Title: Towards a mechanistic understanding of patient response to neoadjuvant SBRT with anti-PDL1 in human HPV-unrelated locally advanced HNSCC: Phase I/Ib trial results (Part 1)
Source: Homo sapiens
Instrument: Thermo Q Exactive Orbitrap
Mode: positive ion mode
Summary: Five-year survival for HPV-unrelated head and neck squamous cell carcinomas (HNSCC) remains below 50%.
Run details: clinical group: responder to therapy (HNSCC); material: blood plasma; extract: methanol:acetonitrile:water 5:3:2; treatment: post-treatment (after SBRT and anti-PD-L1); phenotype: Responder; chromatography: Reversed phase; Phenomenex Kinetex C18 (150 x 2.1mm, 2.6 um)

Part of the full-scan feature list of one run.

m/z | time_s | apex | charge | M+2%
137.095 | 195 | 1.4e4 | - | -
80.949 | 196 | 1.5e5 | - | -
781.554 | 196 | 8.4e4 | - | -
806.567 | 196 | 7.4e4 | - | -
804.550 | 196 | 7.4e4 | - | -
762.591 | 196 | 6.4e4 | - | -
809.586 | 196 | 6.2e4 | - | -
82.042 | 196 | 3.9e4 | - | -
628.194 | 196 | 2.3e4 | - | -
830.563 | 196 | 2.1e4 | - | -
180.124 | 196 | 2.0e4 | - | -
129.122 | 196 | 1.8e4 | - | -
156.113 | 196 | 1.7e4 | - | -
223.988 | 196 | 1.7e4 | - | -
96.081 | 196 | 1.5e4 | - | -
282.279 | 196 | 1.3e4 | - | -
99.069 | 196 | 1.2e4 | - | -
84.045 | 196 | 3.1e5 | - | -
130.050 | 196 | 2.4e5 | - | -
87.056 | 196 | 1.8e5 | - | -
118.050 | 196 | 1.5e5 | - | -
131.082 | 196 | 1.2e5 | - | -
128.107 | 196 | 3.1e4 | - | -
136.082 | 196 | 2.7e4 | - | -
194.092 | 196 | 2.6e4 | - | -
124.063 | 196 | 2.1e4 | - | -
106.053 | 196 | 1.4e4 | - | -
69.071 | 196 | 1.4e4 | - | -
91.051 | 196 | 1.3e4 | - | -
103.131 | 196 | 9.6e3 | - | -
123.055 | 197 | 2.3e5 | - | -
87.081 | 197 | 5.0e4 | - | -
124.040 | 197 | 4.8e4 | - | -
178.097 | 197 | 1.8e4 | - | -
109.102 | 197 | 1.4e4 | - | -
218.103 | 197 | 1.7e5 | - | -
114.092 | 197 | 1.3e5 | - | -
113.060 | 197 | 5.0e4 | - | -
155.093 | 197 | 4.4e4 | - | -
86.037 | 197 | 3.2e4 | - | -
537.148 | 197 | 2.8e4 | - | -
178.072 | 197 | 2.1e4 | - | -
213.098 | 197 | 2.1e4 | - | -
206.067 | 197 | 1.8e4 | - | -
322.077 | 197 | 1.6e4 | - | -
184.957 | 197 | 1.5e4 | - | -
157.097 | 197 | 1.5e4 | - | -
391.283 | 197 | 1.4e4 | - | -
127.070 | 197 | 1.3e4 | - | -
168.065 | 197 | 1.2e4 | - | -
82.946 | 198 | 5.2e4 | - | -
96.922 | 198 | 2.4e4 | - | -
150.128 | 198 | 1.4e4 | - | -
161.078 | 198 | 1.2e4 | - | -
105.091 | 198 | 4.5e4 | - | -
203.092 | 198 | 1.9e4 | - | -
141.053 | 198 | 3.0e4 | - | -
164.094 | 198 | 2.3e4 | - | -
97.053 | 198 | 1.9e4 | - | -
638.336 | 199 | 3.9e4 | - | -
173.078 | 199 | 2.7e4 | - | -
108.081 | 199 | 2.6e4 | - | -
122.925 | 199 | 2.2e4 | - | -
100.113 | 199 | 2.2e4 | - | -
121.975 | 199 | 2.1e4 | - | -
106.046 | 199 | 1.7e4 | - | -
130.533 | 199 | 1.4e4 | - | -
113.060 | 199 | 3.5e4 | - | -
158.081 | 199 | 1.4e4 | - | -
127.062 | 199 | 1.6e4 | - | -
110.020 | 200 | 1.6e5 | - | -
110.522 | 200 | 2.3e4 | - | -
96.081 | 200 | 1.7e4 | - | -
155.056 | 200 | 1.6e4 | - | -
167.093 | 200 | 1.7e5 | - | -
372.101 | 200 | 1.2e5 | - | -
268.104 | 200 | 8.9e4 | - | -
178.085 | 200 | 7.8e4 | - | -
151.074 | 200 | 7.1e4 | - | -
143.930 | 200 | 7.1e4 | - | -
190.071 | 200 | 6.1e4 | - | -
593.157 | 200 | 4.8e4 | - | -
463.130 | 200 | 4.8e4 | - | -
520.139 | 200 | 4.4e4 | - | -
667.175 | 200 | 3.0e4 | 1 | -
149.090 | 200 | 3.0e4 | - | -
164.095 | 200 | 2.6e4 | - | -
171.076 | 200 | 2.6e4 | - | -
85.068 | 200 | 2.5e4 | - | -
164.069 | 200 | 2.2e4 | - | -
447.117 | 200 | 2.2e4 | - | -
107.048 | 200 | 1.8e4 | - | -
167.930 | 200 | 1.8e4 | - | -
239.133 | 200 | 1.7e4 | - | -
595.135 | 200 | 1.7e4 | - | -
153.066 | 200 | 1.7e4 | - | -
146.081 | 200 | 1.5e4 | - | -
595.156 | 200 | 1.5e4 | - | -
243.135 | 200 | 1.5e4 | - | -
151.069 | 200 | 1.3e4 | - | -
224.011 | 201 | 1.6e4 | - | -
191.093 | 201 | 9.1e4 | - | -
297.082 | 201 | 7.7e4 | - | -
205.108 | 201 | 6.1e4 | - | -
181.145 | 201 | 3.0e4 | - | -
232.119 | 201 | 2.6e4 | - | -
147.079 | 201 | 2.6e4 | - | -
170.096 | 201 | 2.6e4 | - | -
122.084 | 201 | 2.5e4 | - | -
109.059 | 201 | 2.5e4 | - | -
219.107 | 201 | 2.3e4 | - | -
178.097 | 201 | 2.1e4 | - | -
268.263 | 201 | 2.1e4 | - | -
121.040 | 201 | 2.0e4 | - | -
94.041 | 201 | 1.9e4 | - | -
253.216 | 201 | 1.7e4 | - | -
298.082 | 201 | 1.5e4 | - | -
269.211 | 201 | 1.4e4 | - | -
85.061 | 201 | 1.4e4 | - | -
129.030 | 201 | 1.3e4 | - | -
208.083 | 201 | 1.2e4 | - | -
89.035 | 201 | 1.2e4 | - | -
82.053 | 201 | 1.4e5 | - | -
110.084 | 201 | 3.2e4 | - | -
108.045 | 201 | 2.5e4 | - | -
84.068 | 202 | 2.6e4 | - | -
464.130 | 202 | 1.5e4 | - | -
146.117 | 202 | 4.7e4 | - | -
82.639 | 202 | 4.1e4 | - | -
99.044 | 202 | 1.5e4 | - | -
96.069 | 203 | 2.2e5 | - | -
86.037 | 203 | 2.8e4 | - | -
142.089 | 203 | 2.1e4 | - | -
611.167 | 203 | 1.7e4 | - | -
73.066 | 203 | 1.7e4 | - | -
199.988 | 203 | 1.4e4 | - | -
151.050 | 203 | 1.2e4 | - | -
165.983 | 203 | 2.5e4 | - | -
161.078 | 203 | 2.1e4 | - | -
152.070 | 203 | 1.9e4 | - | -
123.069 | 203 | 1.6e4 | - | -
142.050 | 203 | 1.5e4 | - | -
168.096 | 203 | 1.5e4 | - | -
113.054 | 203 | 1.2e4 | - | -
119.061 | 203 | 4.7e4 | - | -
122.059 | 203 | 4.5e4 | - | -
220.083 | 203 | 4.1e4 | - | -
165.031 | 203 | 2.8e4 | - | -
125.035 | 203 | 2.8e4 | - | -
229.119 | 203 | 1.9e4 | - | -
131.053 | 203 | 1.6e4 | - | -
201.101 | 203 | 1.4e4 | - | -
296.294 | 204 | 1.6e5 | 1 | -
82.042 | 204 | 4.2e4 | - | -
100.053 | 204 | 2.9e4 | - | -
97.053 | 204 | 2.4e4 | - | -
72.058 | 204 | 1.5e4 | - | -
106.053 | 204 | 1.4e4 | - | -
98.035 | 204 | 1.2e4 | - | -
810.593 | 204 | 2.4e4 | - | -
83.074 | 204 | 2.2e4 | - | -
796.580 | 204 | 2.1e4 | - | -
154.093 | 204 | 1.1e4 | - | -
82.029 | 205 | 3.4e4 | - | -
126.079 | 205 | 3.3e4 | - | -
75.032 | 205 | 1.9e4 | - | -
783.571 | 205 | 1.4e5 | - | -
787.603 | 205 | 9.3e4 | - | -
125.107 | 205 | 8.6e4 | - | -
167.129 | 205 | 8.4e4 | - | -
734.568 | 205 | 5.0e4 | - | -
231.135 | 205 | 3.2e4 | - | -
75.101 | 205 | 2.9e4 | - | -
131.533 | 205 | 2.6e4 | - | -
83.082 | 205 | 2.5e4 | - | -
554.175 | 205 | 2.3e4 | - | -
88.096 | 205 | 2.1e4 | - | -
226.216 | 205 | 1.9e4 | - | -
110.522 | 205 | 1.8e4 | - | -
121.975 | 205 | 1.7e4 | - | -
115.123 | 205 | 1.7e4 | - | -
115.076 | 205 | 1.5e4 | - | -
213.142 | 205 | 1.5e4 | - | -
310.310 | 205 | 3.3e4 | - | -
90.092 | 205 | 1.5e4 | - | -
96.922 | 205 | 1.5e4 | - | -
139.123 | 206 | 3.5e4 | - | -
164.118 | 206 | 3.0e4 | - | -
166.134 | 206 | 2.7e4 | - | -
127.123 | 206 | 2.1e4 | - | -
129.030 | 206 | 1.4e4 | - | -
86.037 | 206 | 3.8e4 | - | -
97.053 | 206 | 2.4e4 | - | -
80.050 | 207 | 2.7e5 | 1 | -
94.053 | 207 | 1.9e5 | - | -
153.090 | 207 | 1.7e5 | - | -
200.093 | 207 | 1.4e5 | - | -
123.079 | 207 | 1.3e5 | - | -
176.106 | 207 | 1.2e5 | - | -
174.090 | 207 | 1.0e5 | - | -
168.077 | 207 | 9.7e4 | - | -
139.050 | 207 | 8.1e4 | - | -
139.070 | 207 | 7.7e4 | - | -
165.090 | 207 | 5.3e4 | - | -
133.051 | 207 | 4.7e4 | - | -
142.110 | 207 | 4.3e4 | - | -
138.085 | 207 | 4.2e4 | - | -
109.064 | 207 | 4.2e4 | - | -
153.085 | 207 | 3.7e4 | - | -
255.232 | 207 | 3.6e4 | - | -
155.101 | 207 | 2.7e4 | - | -
216.088 | 207 | 2.7e4 | - | -
155.081 | 207 | 2.5e4 | - | -
129.055 | 207 | 2.4e4 | - | -
160.087 | 207 | 2.3e4 | - | -
202.072 | 207 | 2.2e4 | - | -
149.071 | 207 | 2.1e4 | - | -
245.114 | 207 | 2.0e4 | - | -
154.086 | 207 | 2.0e4 | - | -
215.104 | 207 | 2.0e4 | - | -
148.050 | 207 | 1.9e4 | - | -
178.097 | 207 | 1.7e4 | - | -
158.081 | 207 | 1.7e4 | - | -
108.064 | 207 | 1.7e4 | - | -
298.082 | 207 | 1.6e4 | - | -
281.051 | 207 | 1.5e4 | - | -
669.174 | 207 | 1.3e4 | - | -
243.135 | 207 | 1.2e4 | - | -
90.056 | 207 | 2.6e5 | - | -
109.076 | 207 | 2.4e5 | - | -
101.035 | 207 | 2.3e5 | - | -
74.048 | 207 | 2.1e5 | - | -
87.056 | 207 | 2.0e5 | - | -
115.087 | 207 | 1.0e5 | - | -
127.050 | 207 | 9.2e4 | - | -
84.032 | 207 | 8.7e4 | - | -
73.040 | 207 | 8.6e4 | - | -
117.030 | 207 | 6.4e4 | - | -
133.061 | 207 | 6.1e4 | - | -
131.045 | 207 | 5.8e4 | - | -
116.058 | 207 | 5.2e4 | - | -
99.019 | 207 | 4.4e4 | - | -
170.056 | 207 | 4.0e4 | - | -
129.102 | 207 | 3.1e4 | - | -
322.077 | 207 | 1.5e4 | - | -
114.030 | 207 | 1.4e4 | - | -
128.118 | 208 | 2.4e5 | - | -
99.092 | 208 | 1.9e5 | - | -
70.066 | 208 | 1.5e5 | - | -
92.035 | 208 | 8.5e4 | - | -
90.977 | 208 | 7.0e4 | - | -
101.108 | 208 | 6.3e4 | - | -
114.103 | 208 | 5.6e4 | - | -
139.098 | 208 | 5.3e4 | - | -
154.134 | 208 | 3.8e4 | - | -
89.071 | 208 | 3.6e4 | - | -
149.045 | 208 | 2.8e4 | - | -
127.074 | 208 | 2.1e4 | - | -
123.055 | 208 | 2.8e5 | - | -
135.067 | 208 | 1.8e5 | - | -
202.109 | 208 | 1.3e5 | - | -
93.045 | 208 | 7.0e4 | - | -
137.071 | 208 | 5.1e4 | - | -
130.061 | 208 | 4.0e4 | - | -
86.037 | 208 | 3.4e4 | - | -
144.065 | 208 | 3.3e4 | - | -
279.159 | 208 | 3.3e4 | - | -
225.060 | 208 | 2.9e4 | - | -
164.094 | 208 | 2.7e4 | - | -
198.107 | 208 | 2.5e4 | - | -
271.226 | 208 | 2.0e4 | - | -
107.048 | 208 | 1.7e4 | - | -
243.099 | 208 | 1.6e4 | - | -
201.096 | 208 | 1.5e4 | - | -
151.087 | 208 | 1.4e4 | - | -
180.100 | 208 | 7.4e4 | - | -
149.023 | 208 | 4.7e4 | - | -
224.063 | 208 | 3.8e4 | - | -
75.064 | 208 | 3.1e4 | - | -
216.124 | 208 | 2.3e4 | - | -
611.167 | 208 | 2.0e4 | - | -
181.084 | 208 | 1.7e4 | - | -
153.113 | 209 | 1.8e5 | - | -
140.118 | 209 | 9.9e4 | - | -
181.072 | 209 | 9.6e4 | - | -
198.087 | 209 | 8.8e4 | - | -
109.040 | 209 | 8.0e4 | - | -
178.109 | 209 | 7.8e4 | - | -
123.092 | 209 | 6.4e4 | - | -
804.550 | 209 | 6.4e4 | - | -
182.092 | 209 | 6.1e4 | - | -
206.104 | 209 | 5.9e4 | - | -
211.082 | 209 | 5.6e4 | - | -
355.069 | 209 | 5.2e4 | - | -
179.129 | 209 | 4.9e4 | - | -
114.055 | 209 | 3.9e4 | - | -
170.092 | 209 | 3.9e4 | - | -
204.124 | 209 | 3.6e4 | - | -
225.098 | 209 | 3.2e4 | - | -
628.194 | 209 | 3.1e4 | - | -
775.602 | 209 | 2.8e4 | - | -
389.111 | 209 | 2.8e4 | - | -
796.581 | 209 | 2.5e4 | - | -
191.129 | 209 | 2.4e4 | - | -
206.140 | 209 | 2.3e4 | - | -
735.571 | 209 | 2.2e4 | - | -
138.055 | 209 | 2.2e4 | - | -
137.107 | 209 | 2.2e4 | - | -
756.551 | 209 | 2.2e4 | - | -
222.098 | 209 | 2.1e4 | - | -
205.017 | 209 | 1.9e4 | - | -
226.216 | 209 | 1.8e4 | - | -
282.279 | 209 | 1.8e4 | - | -
184.957 | 209 | 1.6e4 | - | -
152.101 | 209 | 1.5e4 | - | -
228.232 | 209 | 1.4e4 | - | -
76.059 | 209 | 1.3e4 | - | -
156.077 | 209 | 1.7e5 | - | -
128.082 | 209 | 7.3e4 | - | -
130.086 | 209 | 3.5e4 | - | -
186.087 | 209 | 2.7e4 | - | -
155.118 | 209 | 2.3e4 | - | -
464.131 | 209 | 2.0e4 | - | -
223.988 | 209 | 1.8e4 | - | -
595.135 | 209 | 1.7e4 | - | -
178.991 | 209 | 1.5e4 | - | -
164.101 | 209 | 2.0e5 | - | -
102.055 | 209 | 1.1e5 | - | -
102.075 | 209 | 1.0e5 | - | -
141.079 | 209 | 9.6e4 | - | -
79.030 | 209 | 6.4e4 | - | -
153.077 | 209 | 6.1e4 | - | -
181.108 | 209 | 6.0e4 | - | -
88.040 | 209 | 5.9e4 | - | -
103.051 | 209 | 5.3e4 | - | -
126.055 | 209 | 4.7e4 | - | -
167.056 | 209 | 3.1e4 | - | -
169.072 | 209 | 3.0e4 | - | -
164.095 | 209 | 2.7e4 | - | -
85.029 | 209 | 2.2e4 | - | -
158.154 | 209 | 2.1e4 | - | -
124.059 | 209 | 2.1e4 | - | -
85.053 | 209 | 1.8e4 | - | -
114.066 | 210 | 2.1e5 | - | -
165.113 | 210 | 1.0e5 | - | -
125.054 | 210 | 6.5e4 | - | -
128.046 | 210 | 5.3e4 | - | -
133.063 | 210 | 5.2e4 | - | -
145.061 | 210 | 5.1e4 | - | -
192.124 | 210 | 4.7e4 | - | -
171.149 | 210 | 4.5e4 | - | -
85.068 | 210 | 3.4e4 | - | -
142.086 | 210 | 3.2e4 | - | -
106.050 | 210 | 2.9e4 | - | -
83.037 | 210 | 2.8e4 | - | -
180.124 | 210 | 2.7e4 | - | -
704.577 | 210 | 2.3e4 | - | -
130.098 | 210 | 2.2e4 | - | -
537.149 | 210 | 2.2e4 | - | -
157.097 | 210 | 2.0e4 | - | -
97.053 | 210 | 1.6e4 | - | -
174.128 | 210 | 1.6e4 | - | -
139.988 | 210 | 1.6e4 | - | -
208.156 | 210 | 1.6e4 | - | -
215.128 | 210 | 3.3e4 | - | -
86.084 | 210 | 2.8e4 | - | -
169.108 | 210 | 2.1e4 | - | -
259.130 | 210 | 1.2e4 | - | -
113.060 | 211 | 3.5e4 | - | -
73.077 | 211 | 3.2e4 | - | -
170.096 | 211 | 1.8e4 | - | -
116.054 | 211 | 1.6e4 | - | -
69.046 | 211 | 2.8e5 | - | -
142.097 | 211 | 5.8e4 | - | -
117.022 | 211 | 4.1e4 | - | -
209.103 | 211 | 3.0e4 | - | -
162.077 | 211 | 2.8e4 | - | -
150.128 | 211 | 2.4e4 | - | -
122.084 | 211 | 2.4e4 | - | -
107.048 | 211 | 2.4e4 | - | -
192.088 | 211 | 2.4e4 | - | -
135.075 | 211 | 1.6e4 | - | -
114.030 | 211 | 1.6e4 | - | -
189.101 | 211 | 1.3e4 | - | -
208.083 | 211 | 1.3e4 | - | -
336.326 | 212 | 2.4e4 | - | -
199.180 | 212 | 2.2e4 | - | -
75.032 | 212 | 2.1e4 | - | -
110.522 | 212 | 1.6e4 | - | -
86.037 | 212 | 3.6e4 | - | -
84.068 | 212 | 2.2e4 | - | -
373.097 | 213 | 6.2e4 | - | -
82.042 | 213 | 4.9e4 | - | -
113.060 | 213 | 4.8e4 | - | -
69.054 | 213 | 3.8e4 | - | -
185.941 | 213 | 3.6e4 | - | -
194.140 | 213 | 3.4e4 | - | -
136.074 | 213 | 2.9e4 | - | -
179.056 | 213 | 2.8e4 | - | -
144.077 | 213 | 2.7e4 | - | -
